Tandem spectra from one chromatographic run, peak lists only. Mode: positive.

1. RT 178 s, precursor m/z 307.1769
89.061 68
91.065 20
122.063 21
129.103 15
131.073 17
133.086 100
133.110 19
144.076 77
148.984 17
166.091 29
174.090 17
177.112 66
181.053 37
188.105 15
191.083 14
209.152 16
222.140 24
239.149 16
283.172 73
286.162 14
303.141 15
305.160 48

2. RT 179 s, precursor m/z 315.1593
123.114 11
133.080 8
150.056 15
161.061 11
166.089 19
177.114 9
181.051 22
183.078 15
188.111 11
196.875 13
201.010 11
208.058 13
218.097 12
271.122 10
275.085 14
277.089 8
279.973 7
287.108 10
293.072 9
293.142 14
313.170 8
315.157 100

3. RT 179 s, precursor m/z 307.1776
85.101 21
156.065 22
167.070 20
168.104 22
169.107 28
181.046 14
192.060 20
205.016 20
211.097 20
213.944 32
216.112 16
220.112 26
230.931 24
266.947 14
277.981 16
287.113 19
305.153 100

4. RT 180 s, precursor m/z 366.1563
113.024 6
132.101 8
138.066 10
140.106 5
141.081 7
158.122 5
189.042 9
204.108 5
220.011 8
228.120 9
234.877 8
290.159 5
294.131 7
296.128 8
303.138 5
304.123 5
316.990 5
322.132 4
328.170 7
333.914 10
346.244 5
366.152 100

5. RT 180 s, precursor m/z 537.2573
163.076 7
181.047 7
219.970 8
226.119 6
229.193 6
239.096 7
254.135 6
259.131 7
261.124 6
267.062 9
326.401 7
363.174 7
374.062 7
402.671 9
420.841 7
435.245 6
449.871 6
461.245 8
479.253 13
515.304 8
534.178 6
537.254 100

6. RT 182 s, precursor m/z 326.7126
89.060 80
133.088 100
134.094 19
135.105 12
144.077 17
157.079 14
164.104 14
175.063 12
177.116 70
186.122 14
189.114 21
221.162 14
230.935 16
232.134 16
243.153 17
256.829 17
267.171 13
283.181 20
288.083 12
297.108 16
315.110 22
318.190 13

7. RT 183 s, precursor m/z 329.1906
107.071 29
123.121 41
133.087 36
163.028 44
177.113 100
193.069 39
204.953 36
219.021 27
233.067 31
237.046 29
237.094 50
242.088 30
265.087 50
283.180 73
287.149 34
293.153 27
308.065 39
308.898 27
309.221 36
311.172 37
312.252 35
312.929 71

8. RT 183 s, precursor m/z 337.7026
89.063 35
133.088 100
134.087 26
173.078 32
177.114 24
177.174 34
189.041 31
195.086 25
218.100 43
227.104 34
233.080 28
238.071 29
251.085 25
266.955 24
268.118 33
277.092 22
315.156 27
320.898 32
327.095 28
329.188 38
329.684 35
336.171 29

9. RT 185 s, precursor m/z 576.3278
86.096 62
121.028 58
123.075 67
175.097 73
193.057 78
207.132 68
218.095 78
235.113 63
275.154 63
279.105 69
283.179 54
347.071 57
413.032 52
417.983 60
511.975 57
521.089 54
541.283 100
542.765 58
546.032 69
547.517 65
555.339 70
574.375 50

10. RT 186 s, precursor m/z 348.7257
80.057 10
89.060 76
97.027 7
133.086 100
133.112 12
144.076 7
151.090 10
155.100 8
166.094 8
177.113 68
183.112 8
188.104 20
221.138 13
243.155 10
245.067 8
265.166 9
283.171 22
309.197 8
331.213 8
340.207 8
340.714 9
347.180 8

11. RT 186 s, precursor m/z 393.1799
167.024 9
189.046 12
207.054 17
211.097 14
225.065 12
233.071 18
244.982 9
251.075 10
251.089 8
252.090 10
259.091 8
277.100 25
317.655 11
359.182 28
359.689 19
360.183 8
365.207 8
370.173 100
370.671 56
371.141 9
391.162 9
391.228 9

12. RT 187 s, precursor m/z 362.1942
89.063 9
111.115 8
133.085 12
134.095 6
161.066 6
166.091 7
193.054 8
209.048 11
245.083 9
251.208 8
263.083 17
276.085 7
281.926 7
306.206 8
308.215 10
326.230 12
329.840 6
333.889 6
351.701 12
359.684 13
360.189 8
362.191 100

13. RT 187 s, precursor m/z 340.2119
89.062 60
95.085 27
101.098 30
133.090 100
134.090 20
135.082 25
144.086 26
154.088 25
177.116 47
205.100 41
221.151 18
227.035 24
239.154 26
245.075 30
260.088 31
265.164 33
267.847 21
284.181 26
307.974 40
312.390 35
320.145 22
320.183 22

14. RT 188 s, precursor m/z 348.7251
89.061 86
110.072 70
114.874 12
133.087 100
151.100 41
195.128 78
221.137 49
245.141 43
260.202 56
269.091 68
276.917 64
304.208 35
304.233 57
318.980 47
319.109 30
321.382 42
324.880 10
331.211 39
347.075 40
347.116 29
347.176 49

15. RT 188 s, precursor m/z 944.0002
357.055 6
412.837 4
445.173 5
498.504 6
500.661 5
533.994 4
541.019 5
604.396 4
698.366 6
703.157 5
736.283 4
749.639 5
754.343 5
790.000 7
795.380 4
802.310 6
867.865 6
902.012 5
908.267 6
912.479 4
929.901 4
943.994 100

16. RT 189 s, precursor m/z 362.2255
89.060 63
102.069 8
107.072 5
124.081 3
133.086 100
134.090 4
146.094 4
155.100 9
177.113 51
199.125 6
221.137 12
222.139 4
239.153 5
265.163 6
283.174 13
309.189 4
327.204 4

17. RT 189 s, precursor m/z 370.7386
89.060 61
102.066 3
133.087 100
134.091 5
144.074 6
155.101 7
164.106 6
166.093 8
175.097 3
177.113 45
188.103 7
195.128 4
199.123 6
210.119 4
221.139 17
239.151 5
243.151 3
265.164 14
283.176 12
327.199 4
362.224 12
362.720 4

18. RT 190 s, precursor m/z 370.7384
89.063 40
107.072 10
133.086 100
134.091 9
147.063 10
155.100 10
166.091 11
177.111 80
199.124 27
210.115 8
212.092 13
221.146 22
239.150 18
273.127 9
283.173 14
312.105 8
329.279 8
341.901 8
353.370 10
362.226 22
362.738 10
370.736 13

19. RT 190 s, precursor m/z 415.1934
110.065 11
189.041 20
207.055 16
233.070 23
234.068 17
241.144 13
251.076 12
302.082 11
321.122 11
326.103 11
326.144 11
348.162 11
370.677 22
381.194 12
384.200 12
392.187 100
392.691 25
393.194 15
394.173 13
402.013 11
405.704 12
413.303 10

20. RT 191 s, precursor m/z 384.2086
89.059 100
117.091 21
133.085 38
146.089 13
155.098 17
170.076 14
175.102 20
177.115 25
177.143 14
194.910 15
210.118 20
239.146 26
243.049 15
254.142 14
255.210 13
272.841 16
277.008 13
283.183 14
371.238 15
374.213 16
381.729 18
382.213 30

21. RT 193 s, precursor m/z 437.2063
189.043 8
207.053 17
225.067 5
233.070 21
251.079 23
252.082 9
259.087 5
262.129 6
277.097 21
370.175 8
381.196 6
392.186 11
392.693 10
393.185 6
403.210 43
403.712 33
404.214 11
404.719 7
406.232 6
414.200 100
414.700 65
415.214 12

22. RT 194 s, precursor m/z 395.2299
89.060 100
90.064 8
133.086 97
134.094 18
144.078 13
166.089 27
175.094 10
177.113 61
188.101 8
195.124 8
197.112 8
210.115 21
221.139 13
232.131 10
240.109 8
251.954 8
261.123 10
283.175 20
338.119 8
362.232 8
384.750 10
385.233 8

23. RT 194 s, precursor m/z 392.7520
87.037 12
89.058 36
132.075 13
133.086 100
134.091 15
177.111 45
199.123 13
221.139 29
227.235 11
233.076 10
250.000 12
254.151 12
283.175 21
318.219 15
318.850 10
333.410 10
334.265 13
336.886 11
350.158 9
371.234 14
385.676 15
390.203 11

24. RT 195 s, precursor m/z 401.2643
89.060 44
133.083 65
175.093 59
177.114 100
215.144 39
218.098 45
233.069 33
260.114 39
266.120 43
266.951 39
268.185 48
269.094 35
283.125 73
284.136 36
291.895 37
315.659 37
324.343 48
338.160 37
342.242 47
370.710 45
390.347 54
395.189 34

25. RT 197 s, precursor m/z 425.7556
89.059 54
90.065 11
133.086 76
134.089 10
144.080 9
166.090 24
177.113 67
188.103 37
210.117 25
218.101 9
221.147 13
232.129 34
233.069 15
254.144 22
262.124 13
276.161 17
283.174 12
327.192 9
403.218 13
417.241 100
417.745 34
418.235 11

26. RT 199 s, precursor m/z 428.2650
87.045 5
89.060 55
102.067 4
107.070 7
124.084 3
131.072 3
133.086 100
134.090 7
146.094 3
155.101 9
164.105 6
175.097 5
177.113 54
178.115 3
199.127 9
221.140 15
239.148 3
243.157 4
265.167 4
283.175 9

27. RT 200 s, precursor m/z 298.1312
95.090 10
98.998 11
105.065 17
151.041 26
165.123 15
166.133 13
174.067 24
177.114 28
187.062 18
187.136 15
194.074 14
201.012 16
211.070 11
211.110 14
215.993 11
221.134 15
252.201 11
260.017 13
262.131 18
263.205 15
279.139 31
298.134 100

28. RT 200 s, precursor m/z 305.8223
89.058 6
112.121 5
145.020 16
152.054 7
204.067 9
207.055 15
209.070 7
211.038 8
218.102 14
219.083 6
225.062 6
231.170 8
233.070 13
234.071 6
240.115 26
241.937 6
251.080 13
258.087 8
262.121 9
277.098 17
296.935 8
305.821 100

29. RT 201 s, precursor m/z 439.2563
89.083 73
110.090 19
133.121 94
137.094 17
177.160 100
182.143 40
195.173 22
208.180 17
209.208 20
221.196 28
235.123 18
243.180 22
261.217 33
293.976 24
345.240 17
371.229 21
371.292 22
375.430 29
378.255 18
406.412 20
411.274 33
437.298 19

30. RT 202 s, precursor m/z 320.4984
89.085 44
161.103 32
174.125 21
189.094 59
205.148 22
207.047 21
207.108 45
218.155 72
229.194 22
233.128 95
240.175 100
249.196 26
251.146 68
252.149 32
255.144 23
259.152 24
262.198 31
277.171 96
284.212 28
293.214 21
303.195 24
306.230 35

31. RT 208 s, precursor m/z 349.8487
89.059 7
90.065 4
130.041 4
133.088 9
155.101 4
161.060 6
177.111 15
189.043 9
196.085 15
207.057 4
216.103 4
218.097 6
233.074 6
234.077 4
240.113 14
251.080 12
262.123 10
263.109 5
277.098 16
284.138 6
321.126 7
349.846 100

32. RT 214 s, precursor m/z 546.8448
87.043 21
89.063 66
117.091 21
124.077 23
133.086 100
175.095 15
177.112 41
221.144 32
222.135 15
252.181 17
254.141 22
283.180 16
298.166 16
306.169 15
324.094 16
353.212 19
353.260 20
437.235 16
440.921 18
510.504 19
525.285 19
543.918 14

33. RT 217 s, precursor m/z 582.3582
87.043 3
89.060 28
117.091 5
131.073 7
133.086 100
146.097 4
155.101 4
177.113 39
178.115 6
190.117 3
199.126 6
221.137 11
243.155 9
265.164 6
283.180 8
309.195 11
371.223 5
438.001 3
441.264 4
496.813 5
542.170 4
582.353 6

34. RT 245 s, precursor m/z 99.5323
87.010 100
88.022 91
90.019 67
91.948 15

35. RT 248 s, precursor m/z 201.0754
91.053 28
161.074 37
176.984 30
189.998 40
201.074 100

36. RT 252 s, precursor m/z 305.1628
107.069 64
115.074 48
202.026 20
209.076 100
228.103 42
243.124 51
255.109 52
260.138 45
286.192 23
286.292 61
303.179 34

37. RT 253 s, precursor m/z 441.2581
87.051 16
89.058 21
103.076 58
133.092 34
137.061 26
164.105 19
173.099 20
177.114 26
195.108 17
198.095 15
221.137 19
280.107 23
296.102 15
323.837 25
369.392 20
369.652 19
392.366 18
405.204 17
428.911 23
438.776 20
438.869 22
441.262 100

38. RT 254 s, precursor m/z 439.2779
89.060 59
90.066 33
101.061 43
103.077 100
117.095 88
147.102 79
161.120 90
227.148 31
235.147 37
239.150 38
246.175 35
255.063 43
267.163 50
298.190 37
329.331 38
361.786 37
365.204 39
378.714 54
400.203 31
424.907 40
433.230 49
437.224 54

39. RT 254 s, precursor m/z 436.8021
103.078 100
112.087 25
115.040 23
117.094 56
133.099 32
134.096 32
147.105 29
177.110 21
209.120 23
239.140 22
241.094 33
274.164 29
297.196 37
307.112 25
309.123 22
355.225 23
372.230 21
410.424 27
413.965 23
420.362 24
421.154 23
434.768 69

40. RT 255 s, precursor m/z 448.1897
103.077 37
117.090 23
214.992 22
220.147 18
221.159 24
222.154 21
232.993 31
233.063 20
259.107 23
275.009 40
279.175 21
281.191 18
304.924 33
314.165 22
354.173 22
358.203 18
367.025 25
383.725 18
420.975 24
439.194 30
440.328 18
448.190 100

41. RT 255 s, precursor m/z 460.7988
89.058 34
103.075 86
117.096 30
131.070 68
133.086 58
147.044 27
147.101 61
175.132 28
186.993 32
202.986 36
213.042 27
233.003 48
233.070 48
275.004 58
293.011 47
311.030 30
342.657 27
413.189 28
439.310 50
448.186 100
450.224 29
460.798 72

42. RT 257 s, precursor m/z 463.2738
117.092 27
133.063 25
147.108 49
158.087 32
174.068 27
177.114 31
223.851 32
229.125 36
239.149 42
261.132 26
286.869 26
308.059 27
327.196 24
350.926 25
393.881 21
403.250 23
405.245 24
416.116 29
428.853 28
446.862 30
461.249 36
463.269 100

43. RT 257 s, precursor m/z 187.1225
145.105 5
152.955 6
171.031 7
185.081 7
187.124 100

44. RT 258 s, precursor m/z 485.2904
103.075 72
104.078 72
115.965 63
123.089 83
134.096 69
174.071 86
177.112 98
181.088 100
184.074 63
191.133 62
193.066 74
197.137 63
210.085 72
262.934 80
273.086 90
276.835 93
285.163 88
292.907 65
310.912 97
397.251 65
418.166 91
464.862 86

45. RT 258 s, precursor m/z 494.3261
87.042 22
89.059 20
90.063 16
103.076 67
117.091 51
118.091 17
131.107 15
133.086 100
140.090 16
147.105 28
154.104 16
168.111 14
177.113 29
189.039 16
235.092 21
239.141 19
337.035 16
338.892 19
367.238 17
458.292 16
492.295 33
492.789 31

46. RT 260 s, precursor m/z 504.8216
88.051 68
89.077 75
117.090 100
147.071 67
158.096 49
181.081 68
191.205 52
216.136 51
223.149 50
224.140 50
240.935 53
257.153 53
268.159 52
306.003 58
314.172 57
330.007 50
359.809 50
390.105 67
412.284 54
437.879 52
485.949 53
494.985 52

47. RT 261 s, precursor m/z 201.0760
97.098 7
159.970 5
176.986 5
184.106 7
189.236 1
201.074 100

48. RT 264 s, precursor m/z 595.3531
89.056 10
103.076 32
113.060 7
131.070 8
133.089 9
147.100 14
175.097 10
177.117 8
225.114 8
260.086 7
281.182 8
367.090 8
378.107 7
463.982 7
471.548 7
480.756 10
592.335 17
592.844 15
593.337 9
593.375 8
593.393 10
595.349 100

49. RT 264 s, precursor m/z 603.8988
89.062 49
103.076 100
113.056 17
117.090 47
133.085 38
147.022 18
147.101 58
161.117 24
177.113 45
221.131 22
246.154 32
284.179 16
349.915 17
443.309 22
471.152 17
509.825 16
527.806 16
547.340 17
563.247 25
565.312 21
602.273 17
602.352 33

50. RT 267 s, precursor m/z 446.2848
85.068 11
87.045 18
89.057 18
103.074 100
104.079 13
117.093 23
125.087 16
133.085 32
147.100 41
173.099 14
191.126 11
196.090 13
202.116 14
218.784 16
221.138 21
265.084 14
305.012 11
307.253 12
407.334 15
409.221 11
417.141 17
427.012 13

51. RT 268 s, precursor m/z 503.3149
87.047 17
89.062 27
103.076 100
117.091 45
118.093 10
133.085 53
134.089 9
147.101 95
161.118 21
177.111 48
179.151 8
180.104 14
191.127 28
208.124 9
209.128 12
221.138 14
223.163 9
253.162 15
285.174 13
333.192 10
461.280 9
501.760 9

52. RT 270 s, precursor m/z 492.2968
89.060 52
103.075 100
117.096 68
131.112 32
147.098 41
148.106 43
161.116 40
177.130 34
217.124 34
239.152 33
253.161 48
282.196 30
376.166 36
403.224 40
405.045 30
450.916 33
451.245 36
455.030 30
457.307 29
460.314 33
489.816 78
490.282 34

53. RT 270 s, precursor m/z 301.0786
104.085 2
133.976 2
205.037 4
205.917 11
230.930 8
236.878 8
252.107 11
254.872 6
257.034 6
284.176 7
294.149 5
301.081 100

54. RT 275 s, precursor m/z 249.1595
97.064 14
112.085 15
113.088 9
144.103 11
146.117 10
148.979 10
154.014 7
155.105 11
158.094 22
190.109 23
194.911 8
230.946 8
232.964 10
249.156 100

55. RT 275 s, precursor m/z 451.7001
89.061 81
103.079 76
117.090 42
129.095 39
133.086 100
147.102 74
151.084 42
161.119 49
177.112 69
178.113 34
179.153 37
191.127 71
221.139 54
225.167 37
235.022 34
235.159 36
277.106 53
343.698 36
368.032 46
409.041 50
440.196 98
440.696 43

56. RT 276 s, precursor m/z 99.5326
88.021 100
96.010 83

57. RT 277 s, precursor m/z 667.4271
89.060 3
103.077 4
117.091 11
131.113 3
147.108 4
173.100 4
177.110 8
179.126 4
201.111 4
231.930 3
283.175 8
294.194 4
319.216 4
359.086 3
419.833 4
429.259 3
496.278 3
555.896 4
587.216 4
665.394 4
665.894 5
667.422 100

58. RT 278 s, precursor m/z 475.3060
103.076 100
104.078 10
117.091 39
133.087 37
136.080 12
147.100 13
148.103 9
161.115 17
175.095 10
177.112 21
191.125 14
202.119 14
209.131 16
216.139 13
238.149 12
261.118 13
267.181 16
283.172 9
377.211 16
403.236 9
447.246 9
475.303 27

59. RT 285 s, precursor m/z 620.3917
89.061 21
103.076 100
117.090 28
131.103 10
133.086 24
147.104 28
161.114 13
162.125 9
173.079 9
173.117 11
175.134 19
177.113 18
202.109 10
223.158 12
325.218 8
367.377 9
503.758 9
506.655 12
535.306 9
556.937 12
618.427 9
618.834 11

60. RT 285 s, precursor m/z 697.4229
103.076 10
104.079 2
117.094 4
133.086 13
145.089 2
147.106 2
155.112 2
161.116 4
165.113 3
173.061 2
175.139 2
177.112 2
193.125 2
253.167 2
352.257 4
491.287 2
518.473 2
693.411 2
694.409 6
694.940 14
695.438 12
697.415 100

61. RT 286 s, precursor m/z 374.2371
152.059 6
160.987 9
167.122 6
209.158 9
211.095 9
214.251 4
216.255 5
261.066 6
267.237 6
271.196 6
278.111 7
283.063 4
291.178 8
294.225 6
297.240 6
300.139 10
307.112 5
316.321 9
338.897 5
340.899 5
349.243 5
374.236 100

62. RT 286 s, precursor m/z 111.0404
74.976 41
88.022 100

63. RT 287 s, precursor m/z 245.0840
97.991 79
161.147 84
237.136 100

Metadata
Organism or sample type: Homo sapiens
MS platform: maXis
Study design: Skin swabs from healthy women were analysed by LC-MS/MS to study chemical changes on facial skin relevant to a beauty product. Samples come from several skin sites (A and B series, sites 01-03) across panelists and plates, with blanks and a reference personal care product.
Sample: clinical group: healthy; method: C18 reverse phase, ESI positive, maXis; material: facial skin swab; extract: ethanol-water 1:1
Project: Shiseido skin samples
